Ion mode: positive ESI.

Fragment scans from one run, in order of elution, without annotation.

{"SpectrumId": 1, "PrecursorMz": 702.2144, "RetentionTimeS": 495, "productMz": [80.9488,223.0651,225.0454,267.0017,281.0523,285.0098,299.0625,306.2803,307.2842,323.2734,341.0160,341.2837,342.2910,355.0714,356.0716,357.0678,359.0324,371.1009,416.3154,417.3183,429.0905,430.0881], "int": [10,36,11,10,20,22,26,72,20,27,21,33,12,100,25,18,29,24,47,27,16,13]}

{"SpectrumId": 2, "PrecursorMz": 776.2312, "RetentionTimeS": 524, "productMz": [149.0472,223.0645,225.0438,266.9999,281.0518,282.0529,285.0094,297.0843,299.0612,300.0631,341.0194,355.0708,356.0706,357.0706,359.0306,360.0298,371.1026,372.1016,373.0970,429.0904,430.0924,445.1219], "int": [9,30,15,14,20,8,19,10,36,12,23,100,39,20,32,9,26,7,11,24,11,9]}

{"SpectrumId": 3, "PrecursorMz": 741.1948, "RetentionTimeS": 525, "productMz": [147.0669,149.0450,167.0572,221.0841,225.0439,239.0957,281.0523,282.0505,283.0494,299.0634,300.0630,301.0612,326.9675,341.0178,342.0208,344.9771,355.0699,359.0297,360.0295,361.0234,415.0394,416.0395], "int": [35,44,18,21,19,30,90,33,22,100,31,16,13,47,13,18,29,52,17,14,25,14]}

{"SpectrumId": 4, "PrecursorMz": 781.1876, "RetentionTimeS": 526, "productMz": [167.0535,223.0646,281.0494,282.0527,285.0126,286.0153,299.0635,341.0151,342.0157,355.0710,356.0730,357.0721,358.0705,359.0289,360.0265,361.0256,371.1017,372.1039,373.0970,430.0899,431.0865,781.1863], "int": [2,5,2,4,2,2,5,2,2,12,9,8,5,3,3,2,2,3,3,2,3,100]}

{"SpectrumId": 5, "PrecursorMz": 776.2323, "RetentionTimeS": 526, "productMz": [147.0647,149.0448,223.0629,225.0444,266.9964,281.0526,283.0504,285.0129,287.0008,299.0635,341.0203,355.0705,356.0678,357.0680,359.0295,371.1027,372.1072,373.0874,429.0846,430.0886,431.0941,445.1207], "int": [7,12,24,14,15,24,8,24,8,29,24,100,18,30,25,26,13,8,20,9,8,14]}

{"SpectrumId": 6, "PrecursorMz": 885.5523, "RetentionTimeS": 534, "productMz": [533.2175,547.2338,548.2383,549.2369,576.2333,579.2623,580.2626,606.2486,607.2545,608.2579,609.2562,610.2727,857.5566,858.5589,885.5529], "int": [2,74,23,5,2,10,2,17,100,43,11,3,6,4,58]}

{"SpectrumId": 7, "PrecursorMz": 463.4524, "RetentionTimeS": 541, "productMz": [137.1337,149.1321,155.1469,197.1535,198.1613,223.0614,225.1868,463.4515], "int": [6,5,7,100,14,9,8,90]}

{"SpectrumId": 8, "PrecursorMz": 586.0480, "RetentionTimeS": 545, "productMz": [123.0438,165.1274,331.9592,393.9686,455.9866,475.9940,558.0159,559.0168,583.4615,586.0469], "int": [5,5,5,8,11,15,100,15,5,36]}

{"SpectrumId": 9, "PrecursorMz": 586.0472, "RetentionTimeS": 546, "productMz": [123.0465,393.9752,475.9926,503.0319,558.0166,559.0236,584.5387,586.0490], "int": [7,5,7,5,100,15,9,37]}

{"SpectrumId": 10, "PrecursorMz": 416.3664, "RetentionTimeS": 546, "productMz": [107.0469,121.0648,122.0725,123.0813,131.0875,135.0805,138.0708,150.0695,151.0760,152.0815,153.0876,173.0976,177.0911,191.1078,192.1108,416.3672], "int": [3,7,6,7,3,3,6,35,100,12,4,3,7,27,7,39]}

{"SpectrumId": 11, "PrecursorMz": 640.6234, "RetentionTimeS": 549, "productMz": [252.2685,253.2772,264.2697,265.2737,266.2483,282.2815,283.2748,300.2879,318.3021,340.3625,341.3590,590.5883,591.5903,602.5845,603.5892,622.6150,623.6149,637.3920,638.6182], "int": [22,11,100,24,6,46,11,45,25,9,7,5,5,12,10,38,19,6,5]}

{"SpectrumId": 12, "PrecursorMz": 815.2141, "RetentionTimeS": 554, "productMz": [73.0483,147.0652,149.0458,167.0562,207.0332,221.0859,225.0439,239.0961,267.0025,281.0520,282.0502,285.0118,299.0639,300.0661,301.0602,341.0208,355.0709,356.0703,357.0700,359.0294,400.9865,415.0407], "int": [14,13,16,9,14,21,13,31,12,32,9,22,32,13,12,17,100,36,23,25,8,20]}

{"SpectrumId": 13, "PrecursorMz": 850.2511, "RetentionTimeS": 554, "productMz": [167.0563,223.0641,225.0452,266.9984,281.0518,285.0111,297.0819,299.0618,341.0171,355.0703,356.0716,357.0711,359.0283,360.0251,371.1013,372.1055,373.0960,415.0379,429.0900,430.0909,431.0885,445.1172], "int": [8,25,12,13,21,13,9,32,18,100,56,28,23,8,38,20,12,8,32,13,12,11]}

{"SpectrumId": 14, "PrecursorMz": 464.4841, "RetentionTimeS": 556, "productMz": [165.0922,170.1898,197.1528,223.0657,281.0467,446.4679,464.4833], "int": [4,5,5,6,4,6,100]}

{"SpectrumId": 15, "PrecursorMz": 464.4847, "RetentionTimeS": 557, "productMz": [121.1014,135.1167,207.0353,223.0649,299.0685,464.4844], "int": [6,4,6,6,5,100]}

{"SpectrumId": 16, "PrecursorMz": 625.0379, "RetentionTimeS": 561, "productMz": [393.9711,455.9889,475.9945,477.9908,540.0073,558.0175,622.0291,623.0320], "int": [3,2,2,4,12,4,100,17]}

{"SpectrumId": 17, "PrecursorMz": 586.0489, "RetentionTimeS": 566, "productMz": [115.9625,274.9312,352.9424,393.9803,413.9802,418.2507,455.9884,474.3150,475.3168,475.9973,494.0055,530.3937,558.0179,559.0223,582.5315,586.0463], "int": [5,4,4,7,7,6,12,8,6,18,5,4,100,11,4,41]}

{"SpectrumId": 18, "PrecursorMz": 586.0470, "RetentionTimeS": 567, "productMz": [236.2411,237.1089,267.9465,282.1584,306.1264,307.1898,362.1946,363.1920,393.9686,413.9769,418.2504,419.2546,455.9884,474.3151,475.3216,475.9966,530.3780,531.3809,558.0165,559.0223,584.5356,586.0493], "int": [4,3,4,3,4,3,8,4,7,13,27,9,7,86,25,11,46,11,100,11,4,43]}

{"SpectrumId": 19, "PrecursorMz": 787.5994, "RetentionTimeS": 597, "productMz": [187.0372,188.0419,197.0845,284.8160,486.2633,541.3474,620.4223,621.4326,621.5452,623.5562,783.8579,784.1962,785.5836,785.7094,787.6012], "int": [100,10,6,7,9,6,10,6,8,6,6,8,27,6,35]}

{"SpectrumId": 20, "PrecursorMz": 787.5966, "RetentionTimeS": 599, "productMz": [148.0072,187.0383,188.0412,205.0470,284.8151,380.7581,486.2639,487.2740,488.2792,620.4218,622.5455,624.5579,783.8681,784.1938,784.5413,785.5844,785.7286,787.6016], "int": [6,100,10,7,5,5,8,5,6,11,6,11,6,8,5,36,7,34]}
